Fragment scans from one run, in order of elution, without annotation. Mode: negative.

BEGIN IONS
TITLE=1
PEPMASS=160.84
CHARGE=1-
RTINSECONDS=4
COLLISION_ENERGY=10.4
160.83 100
120.93 21
END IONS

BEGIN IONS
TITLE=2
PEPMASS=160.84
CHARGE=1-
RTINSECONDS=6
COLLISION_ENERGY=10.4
160.83 100
118.91 23
142.99 21
118.03 18
129.86 11
END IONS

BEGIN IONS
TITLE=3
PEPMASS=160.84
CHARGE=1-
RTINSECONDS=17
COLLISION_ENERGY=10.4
160.84 100
118.02 64
118.01 61
119.00 32
116.92 32
161.21 11
END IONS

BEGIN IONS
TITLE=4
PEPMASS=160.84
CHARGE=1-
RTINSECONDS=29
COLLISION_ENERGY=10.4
160.84 100
160.81 29
118.90 27
120.92 12
114.98 8
132.27 6
118.92 2
END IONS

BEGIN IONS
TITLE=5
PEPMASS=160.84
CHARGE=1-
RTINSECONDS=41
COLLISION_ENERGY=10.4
160.84 100
127.86 25
120.93 7
116.92 6
143.83 6
END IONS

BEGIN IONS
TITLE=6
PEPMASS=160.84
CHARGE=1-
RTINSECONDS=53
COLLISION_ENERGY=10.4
160.85 100
160.84 70
120.93 42
160.81 31
127.86 19
118.03 19
144.22 6
120.96 3
END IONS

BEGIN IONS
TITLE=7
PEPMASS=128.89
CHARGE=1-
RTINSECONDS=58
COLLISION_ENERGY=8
128.89 100
128.99 13
129.05 2
129.09 1
END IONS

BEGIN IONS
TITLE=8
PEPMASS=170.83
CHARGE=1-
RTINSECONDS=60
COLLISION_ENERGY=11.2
170.83 100
129.01 20
136.88 20
152.86 19
130.96 17
126.88 13
134.85 13
136.84 12
134.86 9
136.86 5
END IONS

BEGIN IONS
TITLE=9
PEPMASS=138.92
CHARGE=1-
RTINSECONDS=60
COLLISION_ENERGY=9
138.92 100
108.92 19
END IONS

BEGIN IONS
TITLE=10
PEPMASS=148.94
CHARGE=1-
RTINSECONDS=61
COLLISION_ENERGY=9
104.95 100
106.95 89
106.94 84
105.96 41
118.89 26
148.93 25
END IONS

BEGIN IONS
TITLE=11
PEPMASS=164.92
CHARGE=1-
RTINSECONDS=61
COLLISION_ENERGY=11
120.93 100
122.93 82
164.83 52
132.86 42
164.92 24
123.85 18
132.85 16
121.94 7
123.07 5
150.88 5
END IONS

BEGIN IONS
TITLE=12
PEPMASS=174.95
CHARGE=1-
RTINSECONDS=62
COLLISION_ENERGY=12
174.82 100
130.96 77
131.96 20
102.96 18
141.86 17
174.96 16
100.95 9
146.94 6
END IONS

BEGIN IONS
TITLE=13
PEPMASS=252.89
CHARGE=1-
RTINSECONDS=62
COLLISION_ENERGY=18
138.92 100
140.91 80
144.86 53
130.89 24
146.86 22
132.88 21
104.96 13
139.90 11
132.86 10
128.89 8
END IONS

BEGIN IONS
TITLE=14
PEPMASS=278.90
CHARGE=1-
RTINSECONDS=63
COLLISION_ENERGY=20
128.89 100
144.87 46
154.90 42
128.87 35
148.95 32
120.93 26
130.89 21
129.89 19
148.85 17
128.00 12
END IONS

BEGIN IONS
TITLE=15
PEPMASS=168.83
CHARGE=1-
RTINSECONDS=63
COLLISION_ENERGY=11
112.98 100
168.83 63
134.86 54
134.91 52
132.86 31
112.96 23
132.84 17
126.93 10
136.84 9
END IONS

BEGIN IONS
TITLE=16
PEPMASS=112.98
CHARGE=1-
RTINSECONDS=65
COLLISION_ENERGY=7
112.98 100
112.97 33
END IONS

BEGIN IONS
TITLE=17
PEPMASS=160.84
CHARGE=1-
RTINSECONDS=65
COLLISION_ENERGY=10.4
161.02 100
130.95 72
160.84 33
END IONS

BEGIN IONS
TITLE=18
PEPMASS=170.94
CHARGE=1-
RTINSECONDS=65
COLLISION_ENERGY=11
112.98 100
113.98 16
170.83 16
134.89 14
110.96 12
126.91 11
128.94 8
171.01 7
END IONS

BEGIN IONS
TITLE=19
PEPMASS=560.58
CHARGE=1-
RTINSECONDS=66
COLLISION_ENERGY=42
154.97 100
152.88 73
112.98 60
150.88 52
210.84 51
126.95 43
268.79 32
154.88 31
172.94 30
266.80 27
END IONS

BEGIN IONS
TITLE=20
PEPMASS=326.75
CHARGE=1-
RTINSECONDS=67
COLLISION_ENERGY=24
150.88 100
152.85 73
112.97 71
191.03 59
124.99 57
112.98 53
152.88 53
213.03 47
191.90 45
191.06 44
END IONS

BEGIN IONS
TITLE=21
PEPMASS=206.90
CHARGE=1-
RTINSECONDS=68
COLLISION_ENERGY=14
114.92 100
112.92 87
114.89 42
118.99 35
127.87 34
164.02 34
147.96 16
160.96 9
END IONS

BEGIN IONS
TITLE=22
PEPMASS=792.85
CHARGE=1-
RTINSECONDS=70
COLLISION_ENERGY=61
154.97 100
112.98 47
204.96 18
248.95 13
110.98 5
113.98 4
END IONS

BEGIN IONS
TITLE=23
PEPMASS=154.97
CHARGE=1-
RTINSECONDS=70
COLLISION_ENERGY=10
112.98 100
112.82 61
108.33 26
END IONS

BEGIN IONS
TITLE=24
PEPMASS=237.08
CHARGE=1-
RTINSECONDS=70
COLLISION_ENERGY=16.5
237.08 100
106.98 4
193.06 3
207.07 1
177.03 1
207.03 1
136.00 1
112.98 1
151.03 1
123.99 1
END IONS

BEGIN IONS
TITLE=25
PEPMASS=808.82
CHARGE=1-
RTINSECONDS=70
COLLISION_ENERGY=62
154.97 100
112.98 65
237.08 40
204.97 22
259.06 15
237.05 15
172.94 15
170.94 12
268.80 10
204.93 9
END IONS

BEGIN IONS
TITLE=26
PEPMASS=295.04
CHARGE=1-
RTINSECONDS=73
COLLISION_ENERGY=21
237.08 100
238.09 13
239.08 5
END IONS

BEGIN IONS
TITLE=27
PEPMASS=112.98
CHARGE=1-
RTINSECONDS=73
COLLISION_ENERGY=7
112.98 100
111.04 1
END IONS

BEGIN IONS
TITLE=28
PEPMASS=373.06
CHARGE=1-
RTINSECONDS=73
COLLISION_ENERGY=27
259.07 100
237.08 91
257.05 40
112.98 32
172.00 17
238.09 14
260.07 13
258.06 8
235.05 7
261.06 7
END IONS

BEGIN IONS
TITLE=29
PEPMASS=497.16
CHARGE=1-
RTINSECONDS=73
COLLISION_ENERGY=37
237.09 100
238.09 8
END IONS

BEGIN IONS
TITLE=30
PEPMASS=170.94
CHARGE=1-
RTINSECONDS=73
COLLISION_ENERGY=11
112.97 100
112.98 49
131.07 29
127.94 24
170.83 19
134.83 18
126.95 18
117.05 12
128.95 9
104.99 8
END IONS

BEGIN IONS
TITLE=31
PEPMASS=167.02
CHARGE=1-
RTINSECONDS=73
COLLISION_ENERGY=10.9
124.01 100
167.02 72
167.00 30
134.86 15
153.94 12
132.87 12
112.98 12
END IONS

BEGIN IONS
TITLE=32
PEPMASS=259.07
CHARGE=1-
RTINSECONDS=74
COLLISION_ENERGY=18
257.05 100
235.07 77
172.00 74
136.00 72
259.07 63
259.05 37
124.99 20
219.04 18
174.02 17
239.04 16
END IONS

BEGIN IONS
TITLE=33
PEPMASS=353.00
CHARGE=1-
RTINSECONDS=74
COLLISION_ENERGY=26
237.09 100
238.08 7
295.04 5
239.08 4
END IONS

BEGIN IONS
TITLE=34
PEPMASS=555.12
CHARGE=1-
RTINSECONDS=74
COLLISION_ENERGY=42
237.08 100
238.09 9
END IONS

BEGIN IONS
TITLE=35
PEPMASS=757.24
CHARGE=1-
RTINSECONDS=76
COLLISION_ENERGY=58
237.08 100
238.09 11
239.08 8
END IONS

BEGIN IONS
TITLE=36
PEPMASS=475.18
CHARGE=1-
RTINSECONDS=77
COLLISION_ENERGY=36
237.08 100
238.09 12
239.09 4
END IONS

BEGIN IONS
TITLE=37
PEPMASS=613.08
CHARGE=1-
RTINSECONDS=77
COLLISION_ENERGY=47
237.08 100
238.09 9
END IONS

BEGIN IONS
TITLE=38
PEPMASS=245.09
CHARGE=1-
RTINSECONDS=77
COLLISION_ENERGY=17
112.98 100
154.97 46
110.98 19
END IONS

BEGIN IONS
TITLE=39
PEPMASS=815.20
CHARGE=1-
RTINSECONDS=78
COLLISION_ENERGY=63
237.08 100
238.09 10
239.08 5
END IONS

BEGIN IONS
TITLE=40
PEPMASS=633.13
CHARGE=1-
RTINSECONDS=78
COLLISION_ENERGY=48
259.07 100
237.09 96
268.95 45
257.05 42
112.98 32
238.08 17
239.09 16
174.96 14
260.07 13
257.02 13
END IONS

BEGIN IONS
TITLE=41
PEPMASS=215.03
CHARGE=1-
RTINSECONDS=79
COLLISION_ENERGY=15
154.09 100
103.02 60
145.06 55
173.07 48
113.07 47
179.05 47
199.07 36
128.99 31
197.00 30
126.87 27
END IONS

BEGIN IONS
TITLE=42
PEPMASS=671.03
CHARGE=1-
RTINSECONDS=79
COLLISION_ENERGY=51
237.08 100
238.09 14
295.04 9
297.04 6
154.97 5
END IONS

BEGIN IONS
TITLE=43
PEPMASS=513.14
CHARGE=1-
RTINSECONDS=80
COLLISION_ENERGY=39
237.08 100
190.94 46
112.98 22
190.91 19
238.09 16
284.92 15
287.05 13
192.05 8
284.89 8
264.98 7
END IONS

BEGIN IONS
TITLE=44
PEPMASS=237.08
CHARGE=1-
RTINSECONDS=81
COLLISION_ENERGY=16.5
237.08 100
106.98 7
207.08 4
193.05 2
195.03 1
178.05 1
136.00 1
209.04 1
237.26 1
237.29 1
END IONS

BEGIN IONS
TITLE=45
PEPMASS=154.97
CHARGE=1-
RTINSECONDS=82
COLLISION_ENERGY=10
112.98 100
136.92 94
119.87 91
119.90 89
118.93 57
110.88 41
111.00 32
136.94 25
110.90 22
END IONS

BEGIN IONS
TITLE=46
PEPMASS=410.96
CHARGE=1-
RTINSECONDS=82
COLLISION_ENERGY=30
237.08 100
238.09 15
END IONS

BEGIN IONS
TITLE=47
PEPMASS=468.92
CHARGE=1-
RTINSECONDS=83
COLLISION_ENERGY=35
237.08 100
238.08 9
112.98 6
295.04 6
150.88 5
170.89 4
234.85 4
END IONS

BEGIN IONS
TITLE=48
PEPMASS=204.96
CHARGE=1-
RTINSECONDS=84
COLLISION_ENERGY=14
125.87 100
160.84 39
125.85 37
161.85 32
162.82 30
205.05 20
104.96 15
204.98 14
187.86 13
118.90 11
END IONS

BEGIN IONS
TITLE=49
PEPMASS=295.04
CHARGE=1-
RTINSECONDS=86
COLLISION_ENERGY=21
237.08 100
238.09 15
239.08 4
END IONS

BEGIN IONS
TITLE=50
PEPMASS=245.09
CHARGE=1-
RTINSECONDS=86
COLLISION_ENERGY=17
203.08 100
116.04 57
203.06 55
201.10 17
130.06 16
204.06 16
204.08 15
112.98 13
142.04 11
116.93 11
END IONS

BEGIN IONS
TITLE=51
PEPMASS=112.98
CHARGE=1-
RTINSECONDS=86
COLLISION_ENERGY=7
112.98 100
112.96 66
END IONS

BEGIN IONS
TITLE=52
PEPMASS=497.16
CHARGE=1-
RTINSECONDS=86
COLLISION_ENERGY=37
237.08 100
238.09 13
239.08 6
END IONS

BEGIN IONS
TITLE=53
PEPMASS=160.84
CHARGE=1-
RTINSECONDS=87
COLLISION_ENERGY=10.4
160.84 100
103.05 23
117.06 20
161.02 15
118.02 14
117.03 11
158.89 9
161.12 8
156.28 4
END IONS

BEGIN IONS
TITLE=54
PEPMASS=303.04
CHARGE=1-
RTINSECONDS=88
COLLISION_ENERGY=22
203.07 100
245.09 94
116.03 60
237.08 39
116.05 17
159.09 17
201.08 12
267.06 11
246.09 11
204.08 11
END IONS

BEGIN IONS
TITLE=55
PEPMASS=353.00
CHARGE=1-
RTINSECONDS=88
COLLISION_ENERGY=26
237.08 100
238.09 20
297.04 10
163.03 9
191.05 7
192.95 7
239.08 7
174.06 6
170.86 6
236.80 5
END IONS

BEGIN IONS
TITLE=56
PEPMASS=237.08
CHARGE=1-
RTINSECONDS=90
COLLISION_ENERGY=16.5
237.09 100
107.05 4
106.98 3
207.08 3
152.03 2
235.06 2
160.81 2
219.07 1
205.04 1
108.97 1
END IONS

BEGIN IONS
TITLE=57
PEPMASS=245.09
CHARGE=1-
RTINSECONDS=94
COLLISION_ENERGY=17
203.08 100
116.04 41
116.02 33
159.09 29
244.98 22
142.06 21
117.04 21
245.09 18
154.97 17
201.10 17
END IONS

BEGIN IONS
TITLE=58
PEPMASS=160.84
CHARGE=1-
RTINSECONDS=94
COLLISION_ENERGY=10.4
160.84 100
160.80 20
119.00 20
144.85 14
118.97 13
118.04 10
118.92 7
118.02 6
160.93 6
161.23 4
END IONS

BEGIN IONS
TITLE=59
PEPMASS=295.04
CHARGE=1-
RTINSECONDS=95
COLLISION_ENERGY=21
237.08 100
238.09 11
239.08 5
END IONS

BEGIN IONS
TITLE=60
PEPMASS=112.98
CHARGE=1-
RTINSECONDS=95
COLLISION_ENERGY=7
112.97 100
END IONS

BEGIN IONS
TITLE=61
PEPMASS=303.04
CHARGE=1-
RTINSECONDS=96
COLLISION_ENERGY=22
203.08 100
116.03 77
245.09 46
204.08 25
237.09 17
201.10 16
246.09 13
207.06 10
245.03 10
269.15 9
END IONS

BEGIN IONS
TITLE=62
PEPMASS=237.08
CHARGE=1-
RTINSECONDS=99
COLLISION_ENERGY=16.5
237.08 100
193.04 8
106.97 6
158.91 5
207.08 5
156.95 4
170.85 4
108.98 4
163.03 3
180.91 3
END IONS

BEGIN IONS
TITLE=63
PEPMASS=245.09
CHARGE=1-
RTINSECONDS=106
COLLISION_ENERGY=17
116.03 100
116.04 64
203.08 37
204.08 21
202.10 19
158.92 19
133.98 19
199.95 19
245.09 17
111.00 16
END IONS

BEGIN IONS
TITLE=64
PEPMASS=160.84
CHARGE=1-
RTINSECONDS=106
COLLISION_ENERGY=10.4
160.84 100
160.81 27
END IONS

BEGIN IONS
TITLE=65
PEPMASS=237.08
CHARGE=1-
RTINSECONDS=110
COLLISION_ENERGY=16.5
237.08 100
207.08 5
156.95 4
106.96 4
218.90 3
106.97 3
236.97 3
157.00 2
136.92 2
219.84 1
END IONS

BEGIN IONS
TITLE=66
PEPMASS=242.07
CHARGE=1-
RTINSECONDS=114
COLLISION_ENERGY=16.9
168.04 100
242.07 43
116.03 29
152.99 29
203.08 22
116.04 19
168.01 17
169.04 17
142.03 12
152.98 12
END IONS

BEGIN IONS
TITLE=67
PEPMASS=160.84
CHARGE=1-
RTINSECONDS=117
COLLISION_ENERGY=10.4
160.84 100
118.99 10
120.94 10
155.66 8
143.86 6
158.94 5
160.88 2
END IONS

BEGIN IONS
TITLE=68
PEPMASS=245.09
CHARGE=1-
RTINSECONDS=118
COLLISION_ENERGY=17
203.08 100
203.06 57
116.03 57
116.04 47
155.98 33
117.03 24
129.04 23
164.94 21
204.08 18
183.09 18
END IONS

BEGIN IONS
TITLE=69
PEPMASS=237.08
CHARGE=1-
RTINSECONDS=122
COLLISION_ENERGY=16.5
237.08 100
237.06 59
176.90 8
124.00 6
106.98 6
136.93 6
107.05 5
180.89 5
104.98 4
108.99 4
END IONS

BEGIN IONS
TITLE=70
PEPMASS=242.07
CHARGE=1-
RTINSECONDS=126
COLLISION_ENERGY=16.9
168.03 100
242.07 75
116.05 66
152.98 46
169.04 42
152.99 23
148.05 22
185.85 18
163.07 18
203.07 17
END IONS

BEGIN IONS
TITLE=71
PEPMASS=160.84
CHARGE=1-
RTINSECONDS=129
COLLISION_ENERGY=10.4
160.84 100
160.81 28
116.92 18
143.87 15
161.12 8
139.04 6
END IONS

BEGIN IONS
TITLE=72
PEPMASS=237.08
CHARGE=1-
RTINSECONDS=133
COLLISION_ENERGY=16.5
237.08 100
154.91 9
136.00 7
207.08 5
156.91 4
154.87 3
219.07 3
128.99 3
173.23 3
149.90 3
END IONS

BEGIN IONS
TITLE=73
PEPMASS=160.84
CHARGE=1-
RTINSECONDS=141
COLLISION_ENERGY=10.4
160.83 100
160.80 48
119.05 14
END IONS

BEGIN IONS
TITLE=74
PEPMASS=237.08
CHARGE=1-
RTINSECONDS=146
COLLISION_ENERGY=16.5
237.08 100
218.27 17
207.08 8
106.97 6
158.92 5
146.86 5
154.90 5
203.83 5
218.90 5
163.03 4
END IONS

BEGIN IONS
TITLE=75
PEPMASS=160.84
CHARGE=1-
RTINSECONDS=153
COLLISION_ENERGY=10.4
160.84 100
117.03 26
116.91 14
120.93 10
117.05 7
END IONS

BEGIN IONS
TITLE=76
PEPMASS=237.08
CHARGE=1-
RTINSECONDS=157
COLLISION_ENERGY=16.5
237.08 100
201.83 5
144.86 4
172.92 4
220.85 4
196.99 4
154.88 4
118.93 4
128.88 3
106.98 3
END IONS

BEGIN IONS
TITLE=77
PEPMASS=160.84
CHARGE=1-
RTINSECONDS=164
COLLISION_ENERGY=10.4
160.84 100
118.92 21
160.80 13
134.36 6
END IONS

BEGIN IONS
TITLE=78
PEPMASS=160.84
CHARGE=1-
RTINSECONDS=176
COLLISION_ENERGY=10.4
160.84 100
118.02 20
119.02 16
143.86 9
121.03 8
161.08 5
END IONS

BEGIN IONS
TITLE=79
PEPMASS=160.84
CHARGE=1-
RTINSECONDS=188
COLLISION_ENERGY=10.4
160.83 100
117.21 17
116.90 7
160.86 2
118.89 1
END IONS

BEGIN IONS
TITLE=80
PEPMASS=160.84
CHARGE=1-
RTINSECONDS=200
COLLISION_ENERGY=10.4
160.84 100
119.00 24
120.92 19
143.88 18
139.63 4
105.34 3
160.89 2
END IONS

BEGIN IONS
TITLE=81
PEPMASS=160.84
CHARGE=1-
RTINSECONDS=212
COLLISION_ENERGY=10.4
160.84 100
160.80 39
147.89 21
122.98 18
140.99 17
117.92 15
118.03 13
144.86 2
END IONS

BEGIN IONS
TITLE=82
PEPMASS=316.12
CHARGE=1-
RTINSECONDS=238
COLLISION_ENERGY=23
107.99 100
178.08 40
288.09 33
316.12 31
108.99 17
179.09 10
221.84 10
201.00 9
207.08 9
197.79 8
END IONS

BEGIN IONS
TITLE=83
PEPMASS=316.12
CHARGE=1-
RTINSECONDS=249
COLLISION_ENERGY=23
107.99 100
178.08 55
288.09 44
108.99 24
316.13 21
109.00 18
177.04 18
316.07 15
252.95 13
192.95 13
END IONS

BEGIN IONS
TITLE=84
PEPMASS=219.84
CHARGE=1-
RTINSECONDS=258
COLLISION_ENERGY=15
203.83 100
201.83 81
141.87 64
166.86 64
185.87 48
184.87 28
201.81 25
168.85 25
203.79 22
141.84 21
END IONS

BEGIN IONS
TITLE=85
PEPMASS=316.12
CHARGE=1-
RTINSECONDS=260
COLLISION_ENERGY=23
107.99 100
288.10 46
316.12 30
178.08 17
206.12 15
109.00 13
177.08 11
178.05 9
179.07 9
227.98 9
END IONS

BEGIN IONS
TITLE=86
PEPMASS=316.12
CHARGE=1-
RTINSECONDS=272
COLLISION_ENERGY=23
107.99 100
166.83 18
288.09 17
316.12 15
194.97 14
178.08 13
288.07 12
289.10 11
288.04 10
316.07 9
END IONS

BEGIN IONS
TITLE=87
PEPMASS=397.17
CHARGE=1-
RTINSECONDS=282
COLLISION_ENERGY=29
230.99 100
160.84 97
223.99 64
203.00 64
110.88 57
312.95 56
221.04 55
239.01 55
206.95 54
338.83 48
END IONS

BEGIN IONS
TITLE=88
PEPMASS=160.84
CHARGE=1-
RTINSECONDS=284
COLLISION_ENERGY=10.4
160.84 100
116.93 42
118.01 35
118.03 29
145.86 26
119.03 25
118.90 25
142.96 20
160.80 18
106.04 7
END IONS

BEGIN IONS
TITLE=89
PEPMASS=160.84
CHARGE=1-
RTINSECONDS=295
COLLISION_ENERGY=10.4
160.84 100
160.80 32
125.86 25
118.00 22
118.03 8
119.03 8
143.85 7
END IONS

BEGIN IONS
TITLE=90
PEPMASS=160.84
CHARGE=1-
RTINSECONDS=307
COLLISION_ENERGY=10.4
160.84 100
160.82 43
143.85 22
125.93 21
116.92 11
142.98 11
142.87 3
END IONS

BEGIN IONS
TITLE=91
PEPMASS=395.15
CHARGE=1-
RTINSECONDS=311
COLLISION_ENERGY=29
258.96 100
163.11 91
214.92 83
268.99 82
374.98 82
204.99 80
244.09 78
246.99 75
297.98 74
280.97 72
END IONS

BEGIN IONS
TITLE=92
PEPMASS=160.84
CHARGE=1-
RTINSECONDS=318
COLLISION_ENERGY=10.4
160.83 100
118.02 37
160.80 19
118.91 18
143.86 16
104.02 11
160.87 8
148.78 7
104.08 5
END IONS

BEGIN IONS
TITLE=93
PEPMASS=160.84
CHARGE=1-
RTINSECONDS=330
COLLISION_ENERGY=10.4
160.84 100
160.82 50
120.02 19
116.90 18
142.98 13
118.02 12
126.92 9
144.65 8
143.85 8
119.13 1
END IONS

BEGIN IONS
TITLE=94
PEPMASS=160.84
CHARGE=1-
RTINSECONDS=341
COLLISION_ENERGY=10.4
160.84 100
118.03 19
127.86 17
134.03 14
142.98 11
116.92 4
160.87 2
END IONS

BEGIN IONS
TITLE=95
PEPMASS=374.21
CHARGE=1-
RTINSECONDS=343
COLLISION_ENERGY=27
154.99 100
325.08 86
250.00 79
175.51 74
276.96 74
170.97 71
158.96 67
334.96 67
194.97 65
317.03 65
END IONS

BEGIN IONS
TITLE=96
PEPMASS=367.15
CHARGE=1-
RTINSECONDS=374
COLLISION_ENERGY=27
367.15 100
162.87 8
260.99 6
270.97 6
222.99 6
280.98 6
253.88 6
237.09 5
286.98 5
166.11 5
END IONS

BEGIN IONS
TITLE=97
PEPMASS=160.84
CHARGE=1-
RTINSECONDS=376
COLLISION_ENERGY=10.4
160.83 100
160.82 85
143.86 50
121.00 18
118.01 17
160.90 12
142.90 12
108.92 8
END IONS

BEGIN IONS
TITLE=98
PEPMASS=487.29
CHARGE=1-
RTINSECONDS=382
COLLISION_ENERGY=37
298.04 100
160.84 88
283.02 70
342.97 40
177.03 34
199.99 31
302.96 31
234.99 29
299.04 28
153.04 28
END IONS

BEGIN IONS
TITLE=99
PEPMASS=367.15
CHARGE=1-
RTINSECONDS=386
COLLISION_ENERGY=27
367.14 100
367.09 26
309.01 8
165.05 8
259.98 7
330.90 6
244.96 6
262.95 5
143.03 4
268.93 4
END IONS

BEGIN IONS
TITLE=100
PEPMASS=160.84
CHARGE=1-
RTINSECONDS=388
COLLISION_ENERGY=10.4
160.84 100
160.82 30
118.02 29
160.91 16
116.92 14
122.97 10
161.03 6
END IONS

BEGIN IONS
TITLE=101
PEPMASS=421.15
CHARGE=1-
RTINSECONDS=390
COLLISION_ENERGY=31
278.98 100
367.15 86
248.98 83
312.98 69
242.98 65
298.95 62
362.99 60
367.12 54
154.99 51
232.96 45
END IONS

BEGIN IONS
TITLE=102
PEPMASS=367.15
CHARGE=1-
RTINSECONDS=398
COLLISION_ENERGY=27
367.15 100
367.10 21
280.97 6
216.97 5
348.97 4
307.98 4
193.97 4
259.10 4
190.73 3
192.98 3
END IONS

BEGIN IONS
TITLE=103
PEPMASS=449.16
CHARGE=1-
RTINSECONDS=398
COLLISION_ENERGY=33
266.99 100
344.98 85
304.99 70
221.01 68
274.99 62
318.98 56
257.00 51
305.01 51
417.96 50
157.01 49
END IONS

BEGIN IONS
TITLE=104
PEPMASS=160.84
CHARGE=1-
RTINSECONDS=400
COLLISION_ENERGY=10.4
160.83 100
144.89 71
143.86 53
118.98 37
116.92 34
111.00 34
117.03 32
161.02 26
116.01 24
116.91 23
END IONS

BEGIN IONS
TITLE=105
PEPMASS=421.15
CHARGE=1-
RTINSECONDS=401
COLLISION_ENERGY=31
367.15 100
367.12 89
318.96 72
274.05 70
229.01 61
281.13 60
238.00 54
178.06 52
142.99 49
216.95 46
END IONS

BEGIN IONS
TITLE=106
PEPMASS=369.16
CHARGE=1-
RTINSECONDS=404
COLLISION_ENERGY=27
369.16 100
116.99 5
332.99 5
266.96 4
226.99 4
268.99 3
248.98 3
228.99 3
142.99 3
169.60 3
END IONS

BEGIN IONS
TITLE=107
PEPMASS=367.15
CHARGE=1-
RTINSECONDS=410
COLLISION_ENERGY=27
367.15 100
231.99 6
328.97 5
216.98 5
347.99 4
302.98 4
330.11 4
229.01 4
326.96 4
328.94 3
END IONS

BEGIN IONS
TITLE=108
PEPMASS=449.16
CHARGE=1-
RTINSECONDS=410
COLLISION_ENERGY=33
167.11 100
240.98 93
304.98 80
266.99 74
296.99 66
401.62 65
135.03 64
189.05 58
154.99 57
348.98 57
END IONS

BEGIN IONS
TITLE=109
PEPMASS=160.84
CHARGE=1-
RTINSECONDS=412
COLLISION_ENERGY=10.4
160.84 100
117.03 31
142.99 20
140.96 14
117.01 12
118.03 8
END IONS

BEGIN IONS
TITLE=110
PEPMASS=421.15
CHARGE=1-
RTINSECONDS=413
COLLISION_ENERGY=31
278.98 100
171.01 71
268.97 70
272.97 68
322.97 67
340.96 62
276.97 60
228.99 58
186.99 54
340.98 52
END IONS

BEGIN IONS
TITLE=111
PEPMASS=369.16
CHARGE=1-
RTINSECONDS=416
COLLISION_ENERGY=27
369.16 100
164.99 5
232.98 4
240.99 4
220.98 4
268.98 3
304.98 3
262.98 3
264.98 3
308.97 3
END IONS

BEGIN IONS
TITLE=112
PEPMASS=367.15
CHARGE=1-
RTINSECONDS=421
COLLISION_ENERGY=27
367.15 100
282.97 11
308.99 6
194.98 6
328.98 6
280.98 6
159.96 5
235.01 5
326.95 5
329.98 5
END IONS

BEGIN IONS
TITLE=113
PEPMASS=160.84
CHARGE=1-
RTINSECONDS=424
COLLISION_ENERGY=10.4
160.83 100
160.85 48
118.00 19
116.92 12
160.90 3
END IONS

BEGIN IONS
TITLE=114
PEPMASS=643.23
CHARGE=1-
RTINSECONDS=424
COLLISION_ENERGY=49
318.01 100
167.07 98
211.05 95
359.13 67
220.36 64
268.96 62
339.98 59
256.97 52
144.04 52
592.23 50
END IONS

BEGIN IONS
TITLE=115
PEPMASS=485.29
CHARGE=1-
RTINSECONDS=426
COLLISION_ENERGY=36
302.98 100
272.99 91
369.17 90
367.14 79
322.99 78
302.95 69
340.97 62
260.99 61
446.94 58
298.04 56
END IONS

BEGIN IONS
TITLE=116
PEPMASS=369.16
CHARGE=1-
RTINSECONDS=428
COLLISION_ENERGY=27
369.16 100
304.98 5
266.98 4
348.98 3
335.21 3
289.81 3
310.98 3
328.96 3
236.97 3
208.98 2
END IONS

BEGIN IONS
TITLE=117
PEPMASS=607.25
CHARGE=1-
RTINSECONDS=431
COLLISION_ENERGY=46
137.02 100
211.05 94
167.07 75
181.01 48
182.02 28
137.00 24
152.04 23
380.17 23
197.04 18
180.98 16
END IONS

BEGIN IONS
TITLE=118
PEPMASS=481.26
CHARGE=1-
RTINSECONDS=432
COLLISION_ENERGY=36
199.16 100
290.98 88
112.98 51
288.98 49
299.01 49
369.15 44
318.97 42
228.99 41
336.94 39
229.00 36
END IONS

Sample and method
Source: Homo sapiens
MS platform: Agilent 6550 QTOF
Study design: Case-control metabolomics of follicular fluid from women undergoing IVF, comparing women with unexplained infertility to controls whose male partners had abnormal semen parameters. Samples were analysed by HILIC and reversed-phase LC-MS/MS in positive and negative modes.
Run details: material: follicular fluid; method: RPLC negative mode; sample source: Follicular fluid; fertility status: Control
Title: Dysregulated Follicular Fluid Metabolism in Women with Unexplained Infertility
